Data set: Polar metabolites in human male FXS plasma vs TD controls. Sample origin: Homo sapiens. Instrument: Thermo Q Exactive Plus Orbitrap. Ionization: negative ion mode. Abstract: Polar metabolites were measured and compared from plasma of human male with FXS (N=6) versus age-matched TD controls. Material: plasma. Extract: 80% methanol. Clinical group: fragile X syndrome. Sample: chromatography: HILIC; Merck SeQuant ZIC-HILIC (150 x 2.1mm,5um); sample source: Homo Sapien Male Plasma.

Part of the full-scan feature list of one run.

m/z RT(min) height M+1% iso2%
205.159 8.15 1.2e5 - -
108.011 8.15 1.1e5 - -
123.901 8.15 1.1e5 - -
475.147 8.15 9.4e4 - -
382.104 8.15 9.3e4 - -
227.104 8.15 1.1e5 - -
460.026 8.15 1.0e5 16 -
146.058 8.17 6.1e5 - -
382.048 8.17 5.3e5 - -
170.045 8.17 4.2e5 - -
167.043 8.17 4.2e5 - -
110.974 8.17 2.3e5 - -
481.165 8.17 1.4e5 16 -
459.170 8.17 1.4e5 28 -
460.110 8.17 1.1e5 - -
241.217 8.17 1.0e5 - -
356.150 8.17 9.0e4 - -
457.168 8.17 8.6e4 - -
225.061 8.17 7.2e4 - -
383.100 8.18 3.8e5 - -
436.113 8.18 1.4e5 14 48
327.130 8.18 9.8e4 - -
292.059 8.20 7.3e5 7 6
87.044 8.20 3.9e5 - -
286.060 8.20 3.6e5 9 4
101.071 8.20 3.5e5 - -
84.044 8.20 2.0e5 - -
200.056 8.20 2.0e5 - -
99.044 8.20 2.0e5 - -
432.129 8.20 1.9e5 14 -
335.095 8.20 1.4e5 - -
126.055 8.20 1.4e5 - -
378.994 8.20 1.4e5 - -
74.992 8.20 1.3e5 - -
137.023 8.20 9.0e4 - -
290.088 8.20 1.9e5 13 -
121.040 8.22 6.6e5 - -
80.964 8.22 5.8e5 - -
93.033 8.22 5.8e5 - -
130.086 8.22 5.6e5 - -
133.051 8.22 5.4e5 - -
136.050 8.22 4.9e5 - -
82.040 8.22 4.2e5 - -
99.019 8.22 3.0e5 - -
86.023 8.22 2.9e5 - -
94.003 8.22 2.4e5 - -
151.050 8.22 2.4e5 - -
212.056 8.22 2.2e5 - -
126.018 8.22 2.0e5 - -
175.024 8.22 2.0e5 - -
218.067 8.22 1.8e5 - -
120.019 8.22 1.8e5 - -
138.030 8.22 1.8e5 - -
123.019 8.22 1.6e5 - -
164.046 8.22 1.5e5 - -
144.029 8.22 1.5e5 - -
152.045 8.22 1.5e5 - -
150.030 8.22 1.5e5 - -
183.067 8.22 1.4e5 - -
115.014 8.22 1.3e5 - -
166.061 8.22 1.3e5 - -
134.071 8.22 1.3e5 - -
103.998 8.22 1.2e5 - -
133.059 8.22 1.2e5 - -
96.055 8.22 1.2e5 - -
185.082 8.22 1.2e5 - -
176.056 8.22 1.1e5 - -
111.055 8.22 1.1e5 - -
176.082 8.22 6.9e4 - -
321.024 8.22 9.6e4 - -
124.002 8.24 3.9e5 - -
397.004 8.24 3.0e5 - -
147.067 8.24 2.9e5 - -
213.089 8.24 2.3e5 - -
119.024 8.24 2.2e5 - -
196.062 8.24 2.1e5 - -
273.008 8.24 2.1e5 9 -
125.003 8.24 1.9e5 - -
320.027 8.24 1.9e5 - -
201.077 8.24 1.8e5 - -
97.039 8.24 1.8e5 - -
259.057 8.24 1.6e5 7 -
108.055 8.24 1.6e5 - -
135.055 8.24 1.6e5 - -
119.060 8.24 1.4e5 - -
245.012 8.24 1.3e5 - -
311.110 8.24 1.2e5 - -
148.062 8.24 1.2e5 - -
249.022 8.24 1.2e5 - -
199.062 8.24 1.1e5 - -
253.084 8.24 1.0e5 - -
123.963 8.24 9.9e4 - -
161.082 8.24 9.9e4 - -
117.055 8.24 8.5e4 - -
201.019 8.24 7.4e4 - -
138.019 8.24 6.9e4 - -
375.950 8.27 7.6e5 18 14
94.976 8.27 2.0e5 - -
384.046 8.27 1.1e5 - -
262.057 8.27 8.6e4 - -
